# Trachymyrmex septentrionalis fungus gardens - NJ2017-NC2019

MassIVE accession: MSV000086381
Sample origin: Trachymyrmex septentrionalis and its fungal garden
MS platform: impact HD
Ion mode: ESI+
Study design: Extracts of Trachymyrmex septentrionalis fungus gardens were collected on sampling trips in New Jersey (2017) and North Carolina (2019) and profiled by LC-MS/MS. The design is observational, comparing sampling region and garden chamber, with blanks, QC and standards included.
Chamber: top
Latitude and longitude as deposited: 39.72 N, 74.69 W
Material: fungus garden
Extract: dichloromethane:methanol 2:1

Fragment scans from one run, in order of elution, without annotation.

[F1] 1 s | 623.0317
623.0318:100 558.0159:28 541.0084:9 540.0043:83 477.9847:30 475.9893:17 457.9777:5 455.9830:15 415.9664:10 413.9705:12 395.9581:4 393.9632:19 353.9448:4 351.9499:7 333.9373:4 331.9438:9 290.9128:4 289.9302:5 287.9339:4 269.9220:4

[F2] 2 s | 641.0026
640.9963:17 602.0234:100

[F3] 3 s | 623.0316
623.0317:100 558.0140:25 541.0062:10 540.0035:84 477.9853:30 475.9886:16 457.9785:5 455.9816:15 415.9648:11 413.9706:11 393.9627:17 373.9549:3 353.9455:4 351.9496:6 333.9371:4 331.9426:9 289.9307:6 287.9343:4

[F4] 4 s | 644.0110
644.0122:100 637.9659:7 603.0137:5 602.0209:28

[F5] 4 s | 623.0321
623.0321:100 558.0148:27 541.0064:9 540.0043:88 477.9849:32 475.9906:16 457.9787:5 455.9814:15 415.9659:11 413.9707:10 393.9627:16 353.9460:4 351.9517:7 331.9433:10 289.9304:5

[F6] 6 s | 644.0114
644.0114:100 602.0233:34 582.0224:7 276.4669:5

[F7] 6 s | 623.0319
623.0310:100 558.0156:28 541.0067:11 540.0038:84 477.9853:30 475.9889:16 457.9778:4 455.9824:16 415.9651:9 413.9698:10 393.9626:17 353.9479:4 351.9500:6 331.9432:9 289.9302:5

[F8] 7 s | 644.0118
644.0118:100 622.0280:5 602.0235:28 582.0079:5 517.9996:6

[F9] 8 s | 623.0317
623.0320:100 558.0154:26 541.0079:9 540.0042:86 478.9828:4 477.9850:33 475.9896:18 457.9783:5 455.9828:16 415.9648:10 413.9703:12 393.9629:18 351.9502:7 333.9373:4 331.9424:9 289.9300:5 287.9343:4

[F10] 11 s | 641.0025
603.0260:19 602.0162:100 582.0099:15 58.9219:14

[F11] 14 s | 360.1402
163.0352:18 162.0512:5 145.0224:79 127.0097:63 115.0086:5 108.9970:23 99.0101:6 96.9948:35 91.0044:5 84.9927:100 80.9971:7 68.9949:6

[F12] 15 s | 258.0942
258.0924:5 184.0508:60 166.0376:11 124.9703:100 124.0097:7 104.0745:73 98.9505:17 86.0606:24

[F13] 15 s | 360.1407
163.0354:16 145.0225:82 127.0099:60 115.0081:9 108.9969:21 99.0109:10 96.9947:33 91.0044:6 85.9965:4 84.9927:100 80.9966:9 68.9951:8

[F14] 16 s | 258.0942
184.0506:51 166.0388:10 124.9703:100 124.0096:34 118.0557:6 104.0742:65 98.9506:16 86.0609:27

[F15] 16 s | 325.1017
192.0665:25 175.0343:100 172.0242:10 145.0236:12 127.0093:15 108.9965:5 99.0100:5 96.9951:15 84.9925:44

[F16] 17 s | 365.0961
365.0956:100 363.1225:4 224.9865:4 211.0474:4 203.0327:35 190.9407:3 183.0150:3 175.0338:12 118.0544:3 98.9426:7

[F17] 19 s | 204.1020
204.1041:9 202.1577:6 144.0751:10 129.0492:9 128.0797:5 102.0569:21 100.0409:9 91.9795:6 85.9958:6 84.9925:100 84.0437:12 79.0127:8

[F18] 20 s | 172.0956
155.0692:4 138.0381:10 112.0557:18 87.0081:16 86.0248:12 71.0216:8 70.0266:100

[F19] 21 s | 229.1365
229.1367:92 212.1049:4 195.0804:7 183.0904:5 170.0584:5 165.0787:13 143.0625:9 142.0591:100 140.0778:5 140.0409:4 137.0835:9 125.0687:5 123.0112:4 116.0384:4 114.0623:6 114.0231:12 99.0115:6 96.0477:5 85.0040:4 70.0266:25

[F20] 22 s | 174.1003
174.1006:79 125.0419:8 111.0206:7 87.0085:100 86.0243:43 84.9221:7 83.0246:6 82.0134:5 72.0253:5 71.0219:68 70.0260:26

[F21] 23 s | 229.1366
229.1360:97 170.0584:7 143.0634:10 142.0590:100 124.0460:4 114.0244:10 96.0466:6 84.0453:5 70.0264:24

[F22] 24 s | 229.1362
229.1367:89 170.0563:4 143.0616:14 142.0589:100 124.0457:8 114.0602:10 114.0230:8 96.0475:5 70.0265:22

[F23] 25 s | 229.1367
229.1364:78 143.0598:5 142.0594:100 126.0616:5 124.0463:4 114.0608:5 114.0240:11 96.0470:5 70.0267:23

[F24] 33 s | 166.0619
121.0549:8 120.0509:100 104.0247:8 103.0214:91 93.0357:6 91.0193:11 79.0173:5 77.0014:4

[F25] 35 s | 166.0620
121.0535:11 120.0508:100 104.0254:5 103.0212:87 93.0355:9 91.0188:11 77.0015:4

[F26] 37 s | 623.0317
623.0318:100 559.0189:4 558.0148:27 541.0048:9 540.0031:86 478.9809:4 477.9850:34 475.9900:17 457.9782:5 455.9821:17 415.9654:12 413.9697:11 393.9632:20 391.9656:4 373.9572:4 353.9459:4 351.9507:7 333.9384:4 331.9432:11 329.9468:4 290.9146:4 289.9303:7 287.9344:4 269.9206:4 125.9621:4

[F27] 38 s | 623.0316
623.0316:100 558.0143:30 541.0071:10 540.0039:90 478.9858:4 477.9854:38 475.9886:20 457.9795:6 455.9825:18 415.9659:14 413.9706:13 393.9629:22 353.9468:4 351.9507:8 333.9379:4 331.9424:12 329.9485:4 291.9250:4 290.9135:5 289.9298:7 287.9348:4 269.9214:5 125.9619:4

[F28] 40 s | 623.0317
623.0314:100 559.0161:4 558.0150:30 541.0050:10 540.0034:89 478.9824:4 477.9854:35 475.9890:21 457.9777:6 455.9825:19 415.9654:14 413.9702:12 395.9597:4 393.9633:21 391.9666:4 373.9556:5 353.9453:4 351.9523:8 333.9402:4 331.9427:12 329.9471:5 291.9260:4 289.9292:7 287.9346:4 269.9219:4 125.9622:4

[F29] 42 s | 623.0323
623.0322:100 558.0142:31 541.0072:7 540.0037:91 478.9842:4 477.9860:36 475.9900:21 457.9787:5 455.9815:18 415.9668:11 413.9698:13 395.9590:4 393.9626:21 353.9469:4 351.9506:7 331.9421:12 291.9263:4 289.9294:6 287.9344:4 269.9225:4

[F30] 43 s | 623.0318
623.0317:100 558.0141:29 541.0053:9 540.0040:92 477.9857:33 475.9894:19 457.9786:5 455.9829:18 415.9655:11 413.9695:14 393.9627:20 373.9556:4 353.9456:5 351.9498:9 331.9429:12 289.9302:5 287.9338:4 269.9224:4

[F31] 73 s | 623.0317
623.0320:100 559.0185:4 558.0152:30 541.0069:10 540.0039:94 478.9840:4 477.9854:35 475.9900:20 457.9790:7 455.9825:18 415.9666:13 413.9695:13 393.9627:20 353.9455:5 351.9511:9 333.9395:4 331.9431:12 329.9465:4 289.9294:7 287.9338:4 269.9225:4 125.9618:4

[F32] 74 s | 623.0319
623.0320:100 558.0142:29 541.0068:10 540.0035:87 477.9852:34 475.9892:21 457.9773:7 455.9820:18 415.9661:13 413.9703:13 395.9617:4 393.9634:20 373.9555:4 353.9463:4 352.9350:4 351.9501:9 333.9405:4 331.9436:12 329.9458:4 290.9142:4 289.9302:6 287.9336:4 269.9220:4 125.9609:4

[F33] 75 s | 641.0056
622.0177:25 602.0223:100 540.0018:35

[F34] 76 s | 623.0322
623.0312:100 558.0142:27 541.0063:9 540.0034:89 478.9845:4 477.9851:35 475.9893:20 457.9781:5 455.9828:17 415.9651:13 413.9712:12 395.9582:4 393.9626:20 373.9546:4 353.9464:4 351.9505:9 331.9427:11 329.9467:4 289.9296:6

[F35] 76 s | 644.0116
644.0090:100 603.0286:6 602.0179:18 582.0259:6

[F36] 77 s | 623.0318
623.0317:100 558.0143:29 541.0052:11 540.0033:96 478.9824:4 477.9844:37 475.9882:21 457.9800:6 455.9816:20 415.9661:13 413.9689:15 395.9572:4 393.9622:22 373.9568:5 353.9457:5 351.9496:9 333.9381:4 331.9431:12 291.9245:4 289.9295:8

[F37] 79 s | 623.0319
623.0320:100 559.0164:4 558.0148:32 541.0062:11 540.0042:91 477.9849:38 475.9885:21 457.9786:7 455.9823:19 415.9656:15 413.9700:15 395.9600:4 393.9628:23 373.9559:5 353.9465:5 351.9514:8 331.9429:13 311.9361:4 291.9244:4 290.9131:4 289.9308:8 287.9337:4 269.9210:4

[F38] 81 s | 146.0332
146.0332:100 128.0204:8 118.0335:8 117.0269:11 104.0174:7 95.0156:2 92.0242:2 91.0197:21 77.0004:3

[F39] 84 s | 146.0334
146.0337:100 128.0197:9 118.0349:10 117.0262:14 104.0164:12 92.0223:3 91.0193:23

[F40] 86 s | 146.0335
146.0331:100 128.0211:3 118.0325:10 117.0267:8 104.0176:10 94.0303:2 91.0188:12
